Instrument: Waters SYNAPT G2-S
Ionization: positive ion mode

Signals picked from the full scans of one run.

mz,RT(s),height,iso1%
323.222,633,1.1e2,-
601.391,633,4.2e2,77
553.199,633,3.9e2,-
122.957,633,2.7e2,-
232.887,633,2.5e2,-
270.102,633,2.1e2,-
413.267,634,4.5e2,-
171.144,634,3.6e2,-
111.085,634,3.4e2,-
331.210,634,1.9e2,-
311.219,634,1.7e2,-
289.214,634,1.5e2,-
739.261,634,1.3e2,-
579.380,635,4.5e2,52
278.097,635,3.6e2,-
174.143,635,3.5e2,-
293.172,635,2.8e2,-
191.103,635,2.4e2,-
261.146,635,2.0e2,-
227.088,635,2.0e2,-
192.143,635,1.9e2,-
125.958,635,1.8e2,-
114.084,635,1.7e2,-
349.109,636,4.2e2,-
165.984,636,4.0e2,-
557.361,636,3.4e2,98
278.091,636,3.2e2,-
379.219,636,2.8e2,-
343.192,636,2.7e2,-
365.081,636,2.7e2,-
345.204,636,2.5e2,-
323.147,636,1.8e2,-
395.213,636,1.7e2,-
843.427,636,1.7e2,-
467.214,636,1.6e2,-
214.248,637,4.1e2,-
513.337,637,4.0e2,-
194.113,637,3.8e2,-
343.076,637,2.8e2,-
245.877,637,2.5e2,-
156.884,637,2.4e2,-
192.134,637,2.0e2,-
193.154,637,1.9e2,-
219.052,637,1.6e2,-
295.194,637,1.6e2,-
307.247,637,3.5e2,-
311.185,637,3.0e2,-
502.254,637,2.4e2,-
237.182,637,2.4e2,-
140.956,637,2.2e2,-
230.887,637,2.2e2,-
129.047,637,2.1e2,-
245.151,637,2.0e2,-
173.091,637,1.8e2,-
207.134,637,1.7e2,-
193.117,637,1.7e2,-
767.322,637,1.5e2,-
102.947,638,4.0e2,-
253.177,638,2.3e2,-
213.107,638,2.2e2,-
327.198,638,2.2e2,-
167.137,638,1.8e2,-
460.280,640,4.2e2,-
143.953,640,3.2e2,-
135.074,640,3.2e2,-
785.296,640,1.6e2,-
143.974,640,1.4e2,-
172.165,642,3.1e2,-
173.075,642,2.8e2,-
460.207,642,2.8e2,-
411.147,642,2.7e2,-
374.327,642,2.4e2,-
371.187,642,2.3e2,-
158.090,642,1.8e2,-
333.206,642,1.4e2,-
338.343,645,3.3e2,-
303.121,645,3.0e2,-
100.503,645,2.5e2,-
170.091,645,2.0e2,-
153.108,645,2.0e2,-
213.885,646,3.8e2,-
153.121,646,3.5e2,-
146.974,646,2.5e2,-
309.146,646,2.4e2,-
251.199,646,2.0e2,-
183.074,646,1.7e2,-
167.014,646,1.1e2,-
281.099,647,2.7e2,-
127.972,647,2.3e2,-
199.175,647,1.5e2,-
218.150,648,3.9e2,-
399.152,649,4.5e2,-
257.096,649,2.8e2,-
207.170,649,2.8e2,-
469.236,650,4.7e2,-
83.078,650,3.9e2,-
311.190,650,3.3e2,-
125.089,650,1.7e2,-
219.170,652,4.7e2,-
226.612,652,4.5e2,-
570.295,652,4.4e2,-
165.065,652,4.4e2,-
153.064,652,4.2e2,-
85.057,652,4.1e2,-
769.331,652,3.4e2,-
205.119,652,3.3e2,-
151.106,652,2.9e2,-
237.182,652,2.8e2,-
219.135,654,4.1e2,-
345.206,654,3.2e2,-
429.245,654,2.3e2,-
312.329,659,2.8e2,-
827.324,661,4.4e2,-
453.216,661,4.2e2,-
309.184,661,3.8e2,-
284.234,661,2.6e2,-
143.975,661,2.6e2,-
105.947,661,2.4e2,-
576.317,663,4.6e2,-
559.291,663,4.5e2,-
379.224,663,3.5e2,-
184.880,663,2.4e2,-
138.966,663,2.3e2,-
245.149,663,1.8e2,-
415.325,664,4.0e2,-
179.137,664,2.0e2,-
170.093,664,1.9e2,-
279.230,664,1.8e2,-
248.860,664,1.8e2,-
115.972,664,1.4e2,-
173.073,666,4.2e2,-
157.078,666,2.7e2,-
194.112,666,2.2e2,-
257.135,666,2.0e2,-
411.149,666,1.9e2,-
114.084,666,1.9e2,-
229.139,667,4.6e2,-
167.981,667,2.8e2,-
197.148,667,2.8e2,-
279.191,667,2.4e2,-
140.985,667,2.1e2,-
281.172,667,1.9e2,-
245.879,667,1.9e2,-
88.994,667,1.7e2,-
113.052,668,3.6e2,-
395.173,668,2.7e2,-
161.127,668,2.7e2,-
223.110,668,2.4e2,-
199.175,668,1.2e2,-
163.093,671,2.9e2,-
137.036,671,2.8e2,-
327.253,671,2.3e2,-
200.196,671,2.1e2,-
125.957,671,1.9e2,-
92.959,671,1.9e2,-
116.968,671,1.6e2,-
259.165,673,2.8e2,-
335.222,673,1.6e2,-
381.185,673,1.6e2,-
117.952,675,2.7e2,-
729.335,675,2.5e2,-
253.178,675,2.5e2,-
251.091,675,2.2e2,-
275.162,675,2.2e2,-
209.151,675,2.0e2,-
312.327,675,2.0e2,-
339.252,675,1.7e2,-
437.353,675,8.6e1,-
213.885,677,3.8e2,-
215.885,677,3.5e2,-
321.240,677,2.9e2,-
263.237,677,1.8e2,-
395.223,677,1.3e2,-
241.879,678,3.4e2,-
339.183,678,2.4e2,-
167.013,678,2.3e2,-
436.353,679,3.8e2,-
250.180,679,3.4e2,-
158.090,679,3.2e2,-
145.948,679,1.6e2,-
133.968,679,1.4e2,-
102.947,680,2.6e2,-
653.312,680,2.4e2,-
379.227,680,2.2e2,-
127.972,680,2.0e2,-
217.118,683,4.6e2,-
192.142,683,4.2e2,-
137.958,683,4.1e2,-
137.076,683,3.8e2,-
170.089,683,3.5e2,-
109.962,683,2.9e2,-
193.155,683,2.7e2,-
166.092,683,2.6e2,-
134.063,683,2.5e2,-
223.165,683,2.2e2,-
125.076,683,2.1e2,-
257.153,683,1.6e2,-
171.143,685,3.6e2,-
211.165,686,4.5e2,-
126.953,686,3.2e2,-
111.962,686,2.6e2,-
121.095,686,1.9e2,-
123.110,686,1.5e2,-
101.950,686,1.4e2,-
209.189,687,2.4e2,-
194.114,687,1.6e2,-
356.300,687,1.5e2,-
427.288,689,4.6e2,-
324.197,689,4.0e2,-
295.188,689,3.4e2,-
321.204,689,2.7e2,-
283.188,689,2.7e2,-
309.203,689,2.3e2,-
451.178,690,3.6e2,-
109.094,690,3.1e2,-
373.188,690,2.9e2,-
181.153,690,2.5e2,-
785.305,690,2.3e2,-
261.183,690,2.1e2,-
441.302,690,2.1e2,-
311.165,690,1.9e2,-
365.203,690,1.6e2,-
265.178,690,1.5e2,-
285.183,690,1.4e2,-
135.074,691,2.9e2,-
225.109,691,1.4e2,-
183.108,692,3.6e2,-
413.273,692,3.4e2,-
329.211,692,3.3e2,-
143.953,692,2.9e2,-
319.225,692,1.9e2,-
197.125,692,1.6e2,-
358.176,694,4.3e2,-
237.181,694,4.2e2,-
250.177,694,4.0e2,-
211.164,694,3.5e2,-
309.181,694,3.4e2,-
253.213,694,2.7e2,-
119.079,694,2.4e2,-
261.109,694,2.0e2,-
314.342,694,2.0e2,-
357.237,696,2.4e2,-
460.204,696,2.2e2,-
111.072,696,2.1e2,-
100.503,696,1.9e2,-
137.003,696,1.8e2,-
312.328,697,3.9e2,-
339.161,697,3.8e2,-
279.231,697,3.1e2,-
783.348,697,3.0e2,-
173.073,697,2.8e2,-
124.950,697,1.9e2,-
213.181,697,1.7e2,-
662.291,697,4.5e2,-
646.320,697,3.3e2,-
195.170,697,2.8e2,-
251.141,697,1.7e2,-
307.187,697,1.5e2,-
70.058,697,1.2e2,-
435.207,699,3.4e2,-
251.091,699,3.1e2,-
255.241,699,3.0e2,-
291.193,699,2.6e2,-
752.617,699,2.3e2,-
91.022,699,2.2e2,-
237.073,699,1.7e2,-
621.347,699,1.6e2,-
451.180,700,3.5e2,-
199.175,700,2.8e2,-
840.316,700,2.7e2,-
121.095,700,2.6e2,-
101.957,700,2.5e2,-
190.105,700,1.8e2,-
129.064,700,1.5e2,-
159.111,701,4.1e2,-
823.355,701,3.9e2,-
140.989,701,3.3e2,-
137.035,701,3.1e2,-
441.308,701,2.9e2,-
209.093,701,2.7e2,-
91.047,701,2.4e2,-
269.061,701,2.2e2,-
151.018,701,1.9e2,-
338.342,703,2.7e2,-
167.013,703,2.6e2,-
152.999,703,1.7e2,-
311.199,705,3.4e2,-
145.096,705,3.2e2,-
265.179,705,3.2e2,-
195.024,705,2.6e2,-
175.105,705,2.4e2,-
175.143,705,2.1e2,-
199.144,705,1.7e2,-
241.065,705,1.7e2,-
397.276,705,1.6e2,-
329.142,705,1.2e2,-
398.168,706,2.8e2,-
223.166,706,2.8e2,-
451.287,706,2.8e2,-
605.374,706,2.3e2,-
218.150,706,1.8e2,-
468.798,709,3.7e2,66
876.563,709,3.4e2,-
140.112,709,2.5e2,-
446.780,709,2.5e2,-
286.097,709,2.0e2,-
259.168,709,2.0e2,-
167.982,709,1.8e2,-
267.157,709,1.6e2,-
282.277,709,3.6e2,-
490.808,709,2.8e2,-
178.104,709,2.4e2,-
95.054,709,2.1e2,-
479.791,711,3.2e2,-
77.030,711,2.4e2,-
139.105,711,2.3e2,-
841.329,711,2.1e2,-
147.111,711,1.9e2,-
131.079,711,1.4e2,-
273.168,713,3.9e2,-
309.203,715,4.1e2,-
788.500,715,2.6e2,-
335.220,715,2.5e2,-
787.495,715,2.4e2,-
275.200,717,2.6e2,-
337.105,717,2.4e2,-
308.207,717,1.6e2,-
127.973,717,1.5e2,-
125.088,717,1.4e2,-
593.327,719,3.4e2,-
162.097,722,2.5e2,-
284.236,722,2.5e2,-
121.057,722,2.5e2,-
312.326,722,2.5e2,-
235.203,722,2.3e2,-
89.053,722,1.5e2,-
570.488,724,4.2e2,-
457.301,724,2.9e2,-
146.974,724,1.9e2,-
195.119,724,1.9e2,-
369.357,725,2.5e2,-
295.200,725,2.3e2,-
207.134,725,2.2e2,-
177.122,725,1.8e2,-
229.140,727,2.4e2,-
177.158,727,2.4e2,-
218.136,727,2.1e2,-
191.174,727,1.9e2,-
565.370,727,1.8e2,-
357.241,728,3.5e2,-
123.110,728,3.3e2,-
441.305,728,2.9e2,-
223.203,728,2.8e2,-
202.103,728,2.1e2,-
121.069,728,2.0e2,-
609.399,728,1.9e2,-
154.091,728,1.8e2,-
574.315,730,3.8e2,-
93.026,730,2.8e2,-
135.074,730,2.6e2,-
251.196,730,2.4e2,-
584.505,730,2.2e2,-
98.064,730,2.2e2,-
350.258,730,2.1e2,-
153.120,730,1.7e2,-
255.174,732,4.5e2,-
144.976,732,4.3e2,-
356.301,732,3.2e2,-
95.078,732,2.9e2,-
133.095,732,2.3e2,-
225.181,732,1.8e2,-
72.073,732,1.4e2,-
263.236,735,3.3e2,-
143.974,735,2.1e2,-
166.091,735,2.1e2,-
237.218,735,2.5e2,-
537.501,735,2.3e2,-
214.107,735,1.6e2,-
169.139,736,3.4e2,-
508.397,736,2.8e2,-
132.049,736,2.5e2,-
151.105,736,1.8e2,-
199.143,736,1.5e2,-
399.331,737,4.3e2,-
243.884,737,4.3e2,-
204.122,737,2.8e2,-
551.520,737,2.8e2,-
355.298,737,2.6e2,-
425.335,738,3.2e2,-
767.485,738,3.1e2,-
150.060,738,2.3e2,-
733.568,738,1.9e2,-
101.958,738,1.7e2,-
386.401,738,3.3e2,-
179.126,738,2.9e2,-
751.504,738,2.7e2,-
131.078,738,2.7e2,-
601.457,738,2.6e2,-
672.480,738,2.4e2,-
206.099,738,1.5e2,-
